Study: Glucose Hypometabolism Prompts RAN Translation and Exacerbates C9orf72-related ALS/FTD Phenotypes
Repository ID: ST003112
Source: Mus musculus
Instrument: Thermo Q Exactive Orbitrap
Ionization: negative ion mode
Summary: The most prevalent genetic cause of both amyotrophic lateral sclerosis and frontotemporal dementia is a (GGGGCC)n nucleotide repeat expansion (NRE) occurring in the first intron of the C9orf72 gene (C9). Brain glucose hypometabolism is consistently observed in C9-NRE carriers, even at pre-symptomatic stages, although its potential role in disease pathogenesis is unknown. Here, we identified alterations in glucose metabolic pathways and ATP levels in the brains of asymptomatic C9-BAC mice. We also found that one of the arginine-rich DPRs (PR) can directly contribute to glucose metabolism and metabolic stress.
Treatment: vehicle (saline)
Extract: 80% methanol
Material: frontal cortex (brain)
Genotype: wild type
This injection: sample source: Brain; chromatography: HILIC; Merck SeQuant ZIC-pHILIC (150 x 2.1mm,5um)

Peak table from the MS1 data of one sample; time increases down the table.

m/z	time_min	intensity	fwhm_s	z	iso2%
417.146	7.44	3.8e4	15	-	-
382.045	7.44	3.5e4	13	-	-
139.999	7.44	2.8e4	53	-	-
381.009	7.44	2.6e4	26	-	-
181.012	7.44	2.6e4	19	-	-
381.031	7.46	1.2e5	30	1	-
127.004	7.46	9.1e4	105	-	-
220.082	7.48	8.5e4	32	-	-
174.992	7.48	7.5e4	107	-	-
251.040	7.48	5.5e4	37	-	-
280.103	7.48	4.4e4	30	-	-
172.025	7.48	3.6e4	55	-	-
387.108	7.48	3.3e4	9	-	-
190.018	7.48	3.1e4	10	-	-
324.081	7.48	2.6e4	10	-	-
302.099	7.50	2.9e5	11	1	-
173.045	7.50	5.9e4	21	-	-
285.085	7.50	5.1e4	13	-	-
316.067	7.50	3.5e4	9	-	-
424.173	7.50	3.0e4	9	-	-
276.931	7.50	2.6e4	30	-	-
384.050	7.52	6.3e4	25	1	-
141.030	7.52	3.8e4	31	-	-
406.084	7.52	2.4e4	9	-	-
278.054	7.52	2.3e4	9	-	-
340.070	7.54	3.5e5	14	1	5
373.077	7.54	2.9e5	13	1	-
230.046	7.54	1.3e5	10	-	-
355.067	7.54	1.3e5	13	1	-
84.951	7.54	6.8e4	14	-	-
245.033	7.54	5.2e4	13	-	-
369.133	7.54	4.8e4	11	-	-
322.008	7.54	4.3e4	10	-	-
280.109	7.54	2.7e4	5	-	-
134.025	7.54	2.4e4	33	-	-
119.001	7.54	2.4e4	115	-	-
312.050	7.54	2.3e4	6	-	-
372.093	7.54	2.3e4	15	-	-
319.076	7.54	2.2e4	5	-	-
260.059	7.54	2.2e4	8	-	-
188.036	7.54	2.2e4	9	-	-
274.981	7.56	3.5e5	13	1	35
120.038	7.56	2.4e5	204	1	-
322.060	7.56	2.2e5	11	1	-
82.954	7.56	1.9e5	14	-	-
256.970	7.56	5.5e4	14	-	-
390.981	7.56	4.4e4	38	-	-
110.036	7.56	4.2e4	94	-	-
132.982	7.56	2.4e4	23	-	-
312.112	7.56	2.1e4	5	-	-
150.039	7.58	1.5e5	11	-	-
222.098	7.58	1.3e5	19	-	-
163.061	7.58	9.4e4	18	-	-
153.030	7.58	6.6e4	34	-	-
339.086	7.58	6.6e4	13	-	-
344.111	7.58	5.0e4	13	-	-
141.012	7.58	2.3e4	31	-	-
158.126	7.58	2.2e4	26	-	-
196.028	7.60	1.3e5	10	-	-
203.023	7.60	2.9e4	100	-	-
174.954	7.60	2.6e4	28	-	-
154.947	7.60	2.6e4	40	-	-
352.140	7.63	2.6e5	10	1	-
401.057	7.63	5.9e4	21	-	-
370.115	7.63	2.7e4	5	-	-
165.077	7.63	2.6e4	15	-	-
163.003	7.63	2.3e4	159	-	-
258.075	7.63	2.2e4	14	-	-
209.030	7.65	1.6e5	32	-	-
192.023	7.65	1.3e5	42	-	-
256.059	7.65	5.4e4	26	-	-
148.033	7.65	4.8e4	41	-	-
173.957	7.65	3.9e4	28	-	-
350.109	7.65	3.9e4	15	-	-
221.024	7.65	3.6e4	126	-	-
370.044	7.65	3.1e4	9	-	-
149.944	7.65	3.0e4	50	-	-
125.900	7.67	4.7e4	11	-	-
235.953	7.67	4.5e4	16	-	-
573.171	7.67	2.4e4	10	-	-
109.029	7.67	2.3e4	152	-	-
165.040	7.69	3.9e4	43	-	-
287.051	7.69	3.9e4	9	-	-
199.072	7.69	2.2e4	10	-	-
364.158	7.71	1.1e5	10	-	-
447.159	7.71	6.3e4	12	-	-
283.078	7.71	5.3e4	25	-	-
385.147	7.71	4.3e4	10	-	-
351.104	7.71	3.6e4	6	-	-
129.032	7.71	2.3e4	14	-	-
164.035	7.73	4.6e4	171	-	-
382.114	7.73	4.0e4	11	-	-
394.132	7.73	2.8e4	11	-	-
333.116	7.73	2.4e4	6	-	-
240.063	7.73	2.4e4	12	-	-
161.035	7.73	2.4e4	39	-	-
294.993	7.75	1.8e5	11	-	-
393.101	7.75	1.2e5	13	-	-
225.060	7.75	1.1e5	17	-	-
144.054	7.75	6.8e4	12	-	-
